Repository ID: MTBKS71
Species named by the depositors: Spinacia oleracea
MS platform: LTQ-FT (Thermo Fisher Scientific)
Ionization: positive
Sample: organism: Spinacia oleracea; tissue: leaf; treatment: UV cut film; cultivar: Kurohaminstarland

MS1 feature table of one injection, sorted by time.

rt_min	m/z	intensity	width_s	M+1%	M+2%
22.91	1124.686	1.1e4	123	49	-
22.91	626.246	7.6e3	7	-	-
22.94	615.216	2.2e4	7	-	-
22.94	473.203	1.3e4	11	-	-
22.94	1081.478	1.2e4	7	68	-
22.94	1046.517	1.0e4	7	89	-
22.94	394.881	7.8e3	17	-	-
22.97	789.787	1.6e4	48	-	-
22.97	1139.657	1.5e4	33	70	21
22.97	522.249	1.2e4	11	-	-
22.97	921.414	1.2e4	46	-	-
22.97	309.998	1.2e4	42	-	-
22.97	391.151	9.3e3	7	-	-
22.97	935.958	7.6e3	9	123	-
23.00	1123.682	2.1e4	37	-	-
23.00	492.245	2.1e4	9	-	-
23.00	695.294	1.2e4	7	-	-
23.03	699.178	2.4e4	9	44	-
23.03	308.001	1.1e4	28	-	-
23.03	541.282	1.1e4	38	-	-
23.03	249.206	9.1e3	31	-	-
23.06	787.413	1.3e4	7	-	-
23.06	469.355	1.1e4	41	-	-
23.12	701.397	1.3e4	15	38	-
23.15	619.203	1.9e4	9	-	-
23.15	552.850	1.8e4	28	-	-
23.15	416.606	1.7e4	8	-	-
23.15	789.758	1.6e4	25	-	-
23.19	691.058	2.3e4	9	-	-
23.19	614.276	2.2e4	9	-	-
23.19	789.774	1.8e4	26	-	-
23.19	1105.670	1.2e4	19	-	-
23.19	368.572	1.0e4	26	-	-
23.22	1251.569	2.8e4	9	-	-
23.22	541.283	1.0e4	9	-	-
23.22	377.217	9.0e3	8	-	-
23.22	378.030	7.5e3	27	-	-
23.25	519.208	3.0e4	10	37	-
23.25	855.331	1.6e4	10	-	-
23.25	473.202	1.1e4	14	-	-
23.25	491.301	1.0e4	7	-	-
23.25	509.312	8.3e3	9	-	-
23.25	536.235	7.9e3	7	-	-
23.28	350.117	2.4e4	140	-	-
23.28	1279.562	1.9e4	11	64	-
23.28	552.830	1.6e4	18	-	-
23.28	425.258	1.1e4	22	-	-
23.28	460.693	9.9e3	18	-	-
23.28	266.233	8.6e3	42	-	-
23.28	520.234	8.2e3	12	-	-
23.31	666.262	9.2e3	11	-	-
23.35	394.890	1.6e4	6	-	-
23.35	425.265	1.5e4	18	-	-
23.38	1299.584	2.4e4	8	89	-
23.38	614.253	2.2e4	14	-	-
23.38	973.468	2.1e4	12	62	-
23.38	624.230	2.1e4	12	58	-
23.38	640.786	2.0e4	6	-	-
23.38	1003.477	1.4e4	9	-	-
23.38	1382.025	1.4e4	12	-	-
23.38	394.886	1.1e4	15	-	-
23.38	460.696	7.9e3	12	-	-
23.38	579.209	7.7e3	8	-	-
23.42	614.243	2.5e4	18	-	-
23.42	841.424	2.4e4	13	51	-
23.42	236.184	2.4e4	16	-	-
23.42	691.029	2.3e4	12	-	-
23.42	552.824	2.1e4	30	-	-
23.42	789.743	2.1e4	12	-	-
23.42	677.355	1.8e4	11	-	-
23.42	394.877	1.7e4	14	-	-
23.42	425.252	1.5e4	14	-	-
23.42	368.553	1.1e4	20	-	-
23.42	249.206	8.6e3	36	-	-
23.42	1167.545	7.5e3	9	-	-
23.45	1103.706	2.1e4	31	30	-
23.45	1043.494	1.8e4	12	94	-
23.45	1075.433	1.7e4	10	61	-
23.45	665.283	1.5e4	8	-	-
23.45	751.392	1.2e4	9	-	-
23.45	987.481	1.1e4	11	-	-
23.45	1166.561	7.5e3	8	-	-
23.49	484.186	2.4e4	10	-	-
23.49	691.011	2.2e4	12	-	-
23.49	614.235	2.1e4	12	-	-
23.49	679.370	2.0e4	8	-	-
23.49	552.814	1.8e4	12	-	-
23.49	789.724	1.5e4	12	-	-
23.49	394.871	1.5e4	10	-	-
23.49	502.562	1.5e4	18	-	-
23.49	921.347	1.4e4	14	-	-
23.49	425.245	1.3e4	12	-	-
23.49	460.681	1.2e4	10	-	-
23.52	368.546	9.6e3	10	-	-
23.52	826.303	8.0e3	10	-	-
23.55	1119.730	2.8e4	27	-	-
23.55	626.246	2.6e4	9	-	-
23.55	827.444	1.2e4	8	-	-
23.55	665.391	1.1e4	8	-	-
23.55	381.036	9.6e3	59	-	-
23.55	1018.320	9.6e3	8	-	-
23.55	853.315	8.4e3	12	-	-
23.58	495.332	1.2e4	7	-	-
23.61	540.613	3.1e4	25	17	-
23.61	839.372	2.9e4	15	49	19
23.61	841.353	2.6e4	7	-	-
23.61	691.043	2.0e4	17	-	-
23.61	552.839	1.8e4	21	-	-
23.61	810.388	1.4e4	62	-	-
23.61	502.582	1.3e4	9	-	-
23.61	921.382	1.3e4	21	-	-
23.61	469.354	1.0e4	15	-	-
23.61	368.561	9.2e3	38	-	-
23.65	236.184	2.3e4	58	-	-
23.65	614.263	2.0e4	13	-	-
23.65	789.761	1.6e4	11	-	-
23.68	693.278	2.8e4	9	50	-
23.68	612.209	9.0e3	27	-	-
23.68	825.392	8.6e3	11	80	-
23.68	1140.659	8.5e3	56	-	-
23.71	785.382	1.8e4	8	28	-
23.71	502.567	1.1e4	6	-	-
23.71	309.998	9.1e3	12	-	-
23.74	950.448	1.1e4	10	-	-
23.74	1120.029	1.0e4	20	-	-
23.74	651.375	8.7e3	14	-	-
23.74	1137.531	7.7e3	20	-	-
23.77	787.398	1.4e4	12	43	-
23.81	614.237	2.0e4	10	-	-
23.81	677.283	1.6e4	10	52	-
23.81	1039.468	1.4e4	8	-	-
23.81	425.244	1.2e4	24	-	-
23.81	610.213	7.8e3	48	44	-
23.84	425.264	1.2e4	34	-	-
23.84	431.184	9.4e3	10	-	-
23.88	1091.531	2.6e4	6	-	-
23.88	691.032	2.4e4	54	-	-
23.88	665.391	1.7e4	12	-	-
23.88	929.477	1.5e4	8	-	-
23.88	1105.626	1.4e4	68	-	-
23.88	797.434	1.2e4	16	-	-
23.88	818.413	7.9e3	14	75	-
23.88	266.233	7.8e3	14	-	-
23.91	614.252	2.2e4	52	-	-
23.91	691.057	1.5e4	12	-	-
23.91	614.274	1.5e4	8	-	-
23.91	987.481	1.5e4	14	-	-
23.91	394.880	1.3e4	58	-	-
23.91	1105.509	1.2e4	8	78	-
23.91	552.847	1.2e4	6	-	-
23.91	955.460	9.2e3	10	120	-
23.91	460.706	9.0e3	25	-	-
23.94	841.424	2.8e4	10	41	-
23.94	677.354	1.9e4	10	-	-
23.94	308.124	1.7e4	10	-	-
23.94	581.189	1.7e4	8	-	-
23.94	394.877	1.5e4	16	-	-
23.94	1382.018	1.3e4	48	-	-
23.94	899.373	1.2e4	12	55	-
23.98	1177.494	2.3e4	10	54	-
23.98	691.019	2.0e4	22	-	-
23.98	789.733	1.6e4	9	-	-
23.98	959.488	1.5e4	12	-	-
23.98	1136.552	1.5e4	12	-	-
23.98	425.252	1.3e4	17	-	-
23.98	460.689	1.2e4	26	-	-
23.98	691.007	1.2e4	12	-	-
24.01	950.444	1.6e4	9	94	-
24.01	1124.686	1.5e4	15	35	-
24.01	889.342	1.2e4	9	-	-
24.04	553.250	2.3e4	7	-	-
24.04	408.609	1.5e4	7	-	-
24.04	890.343	1.1e4	7	-	-
24.07	839.336	1.7e4	7	52	-
24.07	541.282	1.3e4	13	-	-
24.07	931.440	8.8e3	11	-	-
24.07	266.233	8.2e3	33	-	-
24.10	739.392	2.0e4	6	-	-
24.10	1123.682	1.7e4	36	-	-
24.10	789.746	1.7e4	52	-	-
24.10	394.882	1.4e4	30	-	-
24.10	502.574	1.3e4	30	-	-
24.10	615.405	8.2e3	15	-	-
24.13	837.393	2.2e4	7	-	-
24.16	691.044	2.0e4	25	-	-
24.16	622.214	1.6e4	10	-	-
24.16	552.838	1.6e4	19	-	-
24.16	789.762	1.5e4	25	-	-
24.16	502.581	1.2e4	17	-	-
24.19	696.298	1.7e4	10	-	-
24.19	921.365	1.4e4	50	-	-
24.19	425.258	1.3e4	33	-	-
24.23	282.417	2.8e4	8	-	-
24.23	874.242	2.3e4	8	35	-
24.23	423.624	1.7e4	8	-	-
24.23	282.415	1.5e4	8	-	-
24.23	1234.034	1.1e4	12	-	-
24.26	394.889	1.2e4	21	-	-
24.26	425.264	1.0e4	21	-	-
24.26	770.267	8.4e3	8	-	-
